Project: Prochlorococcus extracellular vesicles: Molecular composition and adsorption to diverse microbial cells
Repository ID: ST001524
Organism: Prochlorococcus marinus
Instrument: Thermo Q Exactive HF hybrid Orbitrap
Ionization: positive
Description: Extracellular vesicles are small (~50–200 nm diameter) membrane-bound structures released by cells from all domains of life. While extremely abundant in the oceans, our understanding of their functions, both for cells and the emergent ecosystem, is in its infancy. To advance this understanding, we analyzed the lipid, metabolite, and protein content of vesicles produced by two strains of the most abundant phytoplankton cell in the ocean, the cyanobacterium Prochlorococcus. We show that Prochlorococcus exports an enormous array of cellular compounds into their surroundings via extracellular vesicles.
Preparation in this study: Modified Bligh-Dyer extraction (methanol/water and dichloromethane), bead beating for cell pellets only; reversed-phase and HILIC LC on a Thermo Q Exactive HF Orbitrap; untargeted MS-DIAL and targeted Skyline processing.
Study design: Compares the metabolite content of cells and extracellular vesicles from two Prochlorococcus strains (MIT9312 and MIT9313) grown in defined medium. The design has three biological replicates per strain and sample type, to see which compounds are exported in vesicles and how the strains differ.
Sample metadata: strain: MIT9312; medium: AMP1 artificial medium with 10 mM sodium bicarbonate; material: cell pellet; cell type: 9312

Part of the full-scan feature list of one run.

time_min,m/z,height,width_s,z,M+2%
6.10,143.120,1.2e5,6,-,-
6.12,482.405,8.2e4,180,-,-
6.14,314.092,2.3e5,29,-,-
6.14,354.337,9.4e4,251,-,-
6.14,244.210,8.9e4,271,-,-
6.14,141.547,5.9e4,51,-,-
6.19,160.133,1.3e5,28,-,-
6.22,352.321,5.4e4,35,-,-
6.23,139.123,4.5e5,342,-,-
6.23,105.043,3.4e5,14,-,-
6.23,115.123,1.4e5,179,-,-
6.23,340.882,1.1e5,10,-,-
6.23,290.884,9.4e4,15,-,-
6.23,494.043,7.5e4,115,-,-
6.23,160.902,7.3e4,32,-,-
6.23,432.281,5.7e4,60,-,-
6.25,162.076,6.3e4,70,-,-
6.28,210.113,6.9e4,64,-,-
6.31,134.118,3.8e5,34,-,-
6.31,252.207,9.6e4,278,-,-
6.33,201.160,1.4e5,42,-,-
6.33,120.066,5.4e4,38,-,-
6.36,98.097,1.0e5,46,-,-
6.36,144.081,1.0e5,29,-,-
6.36,251.173,7.2e4,245,-,-
6.36,112.062,6.0e4,35,-,-
6.38,223.977,8.4e4,264,-,-
6.39,168.088,4.3e5,23,-,-
6.39,226.180,2.3e5,310,-,-
6.39,167.089,1.1e5,26,-,-
6.42,103.055,5.6e4,19,-,-
6.44,212.164,1.2e5,287,-,-
6.44,411.989,1.1e5,67,-,-
6.44,181.134,5.8e4,223,-,-
6.44,151.061,5.8e4,18,-,-
6.46,270.279,1.2e5,334,-,-
6.46,227.103,5.7e4,85,-,-
6.47,267.226,7.2e4,270,-,-
6.47,285.106,6.7e4,79,-,-
6.47,138.128,5.5e4,14,-,-
